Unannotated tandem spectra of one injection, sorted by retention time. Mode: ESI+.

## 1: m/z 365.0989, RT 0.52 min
m/z	Relative intensity
144.058	100
144.066	87
96.924	81
185.176	69
96.918	63
185.167	61
114.099	56
144.050	55
191.073	53
114.093	52
139.086	52
193.080	52
191.082	48
204.895	47
96.930	45
145.051	45
166.938	44
174.002	44

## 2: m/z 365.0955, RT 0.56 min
m/z	Relative intensity
203.054	100
203.063	91
203.045	72
203.072	53
140.061	46
162.050	45
162.059	42
203.036	40
164.933	38
96.924	37
178.123	36
164.925	35
219.078	35
236.111	35
219.069	33
235.107	33
156.100	32
178.132	32

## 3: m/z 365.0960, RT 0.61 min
m/z	Relative intensity
191.073	100
191.064	98
98.916	88
198.054	84
131.085	76
142.947	71
198.062	69
131.093	67
115.017	65
98.923	63
263.999	61
142.970	57
264.010	57
98.910	55
101.063	55
142.955	55
191.082	53
263.143	53

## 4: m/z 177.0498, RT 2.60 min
m/z	Relative intensity
122.083	100
117.035	78
134.106	75
111.081	67
120.015	67
130.048	67
133.049	64
137.019	58
105.021	53

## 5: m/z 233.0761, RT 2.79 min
m/z	Relative intensity
123.040	100
233.076	99
147.039	94
141.070	52
133.063	42
149.071	42
131.085	41
132.054	41
110.065	37
145.058	37
157.069	37
130.998	34
100.980	33
133.100	33
182.052	32
171.041	31
97.958	30
107.081	30

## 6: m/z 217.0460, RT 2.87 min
m/z	Relative intensity
99.062	100
111.020	95
130.048	88
158.993	88
95.045	81
130.055	81
159.001	81
167.077	79
168.072	79
134.990	77
107.055	74
99.043	72
117.076	72
196.092	72
99.068	70
107.048	70
145.104	70
167.069	70

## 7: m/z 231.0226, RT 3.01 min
m/z	Relative intensity
147.039	100
175.034	86
107.002	80
115.993	70
164.990	53
155.030	48
133.995	47
105.027	44
101.024	42
213.985	42
188.126	39
121.068	36
141.101	36
101.031	35
105.073	35
203.027	35

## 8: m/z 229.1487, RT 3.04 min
m/z	Relative intensity
110.006	100
175.034	96
141.093	81
143.982	79
143.989	79
175.026	79
97.018	69
110.012	69
95.082	67
135.004	67
109.999	62
134.098	58
135.012	58
123.054	56
141.101	56
175.043	56
166.208	54
166.216	54

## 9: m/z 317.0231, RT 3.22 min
m/z	Relative intensity
102.125	100
107.061	86
176.044	74
261.036	73
233.047	70
189.042	66
174.027	58
218.074	57
135.108	55
97.990	53
103.129	53
118.034	53
203.027	50
128.985	47
152.110	46
110.072	43
159.041	43
177.040	42

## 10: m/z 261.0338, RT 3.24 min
m/z	Relative intensity
118.946	100
219.022	94
116.000	92
179.006	85
178.997	83
111.081	77
111.087	77
118.939	77
111.094	75
111.101	75
134.032	75
219.012	75
124.092	71
147.069	71
147.077	71
115.993	67
163.038	67
204.033	67

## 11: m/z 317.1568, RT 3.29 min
m/z	Relative intensity
102.125	100
102.132	82
102.119	75
102.138	44
261.025	43
261.015	33
102.112	30
261.036	27
103.129	23
203.027	23
103.135	22
203.018	19
167.061	18
124.070	17
95.095	17
102.106	17
174.027	15
206.043	15

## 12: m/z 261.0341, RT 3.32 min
m/z	Relative intensity
128.935	100
128.942	88
177.065	80
128.949	78
259.325	72
153.083	68
109.068	66
128.927	66
153.075	64
97.965	62
109.075	62
143.069	62
100.935	60
128.956	60
153.067	60
216.062	60
177.074	58
216.053	58

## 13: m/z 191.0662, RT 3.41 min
m/z	Relative intensity
151.024	100
95.045	72
95.051	66
115.004	60
118.061	51
142.068	51
116.062	47
95.039	40
117.070	40
105.060	38
95.057	28

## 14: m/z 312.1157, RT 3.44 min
m/z	Relative intensity
102.132	100
240.070	95
107.048	69
115.058	62
235.068	55
147.039	54
110.072	52
121.026	51
144.050	51
143.046	50
136.069	49
131.042	47
137.056	47
207.074	43
177.048	41
191.082	39
188.056	34
144.012	33

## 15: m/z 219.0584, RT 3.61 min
m/z	Relative intensity
105.066	100
97.971	89
105.060	86
115.051	84
105.073	76
97.965	73
103.052	73
116.000	70
115.058	60
115.044	57
116.007	57
97.977	54
103.045	53
103.058	50
127.031	50
122.843	46
133.100	46
135.943	46

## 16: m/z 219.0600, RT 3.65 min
m/z	Relative intensity
105.066	100
145.074	84
95.082	81
95.088	79
119.085	75
115.051	72
109.095	63
144.005	63
111.000	56
214.980	50
107.042	49
121.033	47
148.072	46
171.099	46
185.920	40
95.076	37
138.069	37
158.097	35

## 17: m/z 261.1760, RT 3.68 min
m/z	Relative intensity
203.027	100
218.017	74
175.034	67
174.027	59
107.015	42
201.014	41
190.021	40
159.009	38
233.037	33
159.041	31
220.991	30
119.015	26
160.993	25
162.026	24
111.081	23

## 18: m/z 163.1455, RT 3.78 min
m/z	Relative intensity
119.085	100
103.052	57
105.066	32
104.066	23
120.085	15
95.088	14
95.095	14
95.082	13
132.098	12
118.054	10
133.078	10
95.076	9
107.074	9

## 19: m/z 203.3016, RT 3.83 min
m/z	Relative intensity
119.085	100
105.066	85
145.097	75
95.088	44
131.078	44
133.093	43
95.095	39
129.064	38
95.082	36
95.076	30
121.082	24
95.070	23
117.083	23
123.117	23
103.052	22
109.095	22
95.064	21
95.101	21

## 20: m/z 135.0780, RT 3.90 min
m/z	Relative intensity
120.043	100
120.036	83
120.050	55

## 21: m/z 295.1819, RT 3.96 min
m/z	Relative intensity
128.107	100
129.961	36
121.061	32
129.101	32
107.081	31
144.104	31
180.001	30
151.094	29
109.095	27
114.086	27
136.114	26
109.062	25
152.110	25
232.069	25
249.108	25
189.155	24
117.958	23
119.036	22

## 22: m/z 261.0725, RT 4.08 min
m/z	Relative intensity
119.085	100
133.100	57
95.082	53
109.101	47
102.125	46
95.088	45
105.066	39
163.152	37
123.117	36
107.081	33
147.116	33
95.076	32
97.062	25
95.095	25
203.172	25
121.103	24
97.055	23
111.040	18

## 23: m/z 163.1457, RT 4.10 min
m/z	Relative intensity
119.085	100
133.100	65
105.053	45
104.053	42
95.082	34
95.088	28
107.088	28
103.026	23
103.052	23
121.110	20
128.064	19
95.076	17
117.070	15
95.095	13

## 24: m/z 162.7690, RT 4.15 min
m/z	Relative intensity
109.062	100
129.050	89
125.098	29
125.112	29
155.901	29

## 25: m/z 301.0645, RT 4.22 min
m/z	Relative intensity
241.045	100
199.083	71
246.040	69
160.044	65
259.059	55
142.075	54
257.059	54
271.042	51
243.061	48
129.079	45
220.981	42
137.987	40
201.158	40
157.985	38
109.062	35
273.022	35
170.095	34
275.072	34

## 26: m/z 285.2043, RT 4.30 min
m/z	Relative intensity
244.022	100
244.032	94
259.049	87
259.059	66
259.039	63
160.052	62
203.027	61
244.012	58
244.042	58
160.044	56
243.041	54
245.025	54
243.031	47
95.076	46
203.036	46
147.116	44
245.035	41
259.028	41

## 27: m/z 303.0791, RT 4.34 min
m/z	Relative intensity
245.035	100
273.032	62
246.040	56
214.059	38
228.042	33
169.062	32
247.087	32
288.073	31
229.041	28
219.022	27
162.002	24
231.025	24
191.029	22
254.996	22
141.070	21
217.006	21
241.025	21
243.031	21

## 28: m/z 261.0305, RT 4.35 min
m/z	Relative intensity
175.034	100
175.043	89
147.039	88
147.046	76
135.115	58
175.026	58
135.108	51
147.031	48
175.051	47
147.054	38
98.998	37
135.122	34
100.961	31
109.095	31
99.005	31
100.967	29
109.101	29
154.083	27

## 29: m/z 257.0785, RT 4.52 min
m/z	Relative intensity
121.103	100
123.075	64
128.056	52
111.047	34
135.891	34
100.025	33
191.135	32
96.069	30
96.076	30
100.018	30
106.071	29
97.093	28
139.071	28
159.121	28
177.014	28
97.099	27
136.114	24
194.105	22

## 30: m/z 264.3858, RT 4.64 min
m/z	Relative intensity
235.048	100
147.039	49
95.082	48
162.998	42
163.144	41
95.088	37
107.048	36
175.034	35
190.056	35
95.076	29
231.035	29
181.008	25
119.085	24
203.027	23
176.036	22
95.095	15
105.073	15

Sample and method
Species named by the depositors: Fungi
Mass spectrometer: micrOTOF
Preparation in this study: Crude extracts of fungal pure cultures analysed by UPLC-HR-ESI-MS/MS on a micrOTOF instrument.
Setting: root endosphere of plants, Europe
Method: UPLC-HR-ESI-MS/MS micrOTOF
Material: crude extract of pure culture
Dataset: Metabolomics-based chemotaxonomy of root endophytic fungi - UPLC-HR-ESI-MS/MS dataset
Keywords: Endophytes, Fungi
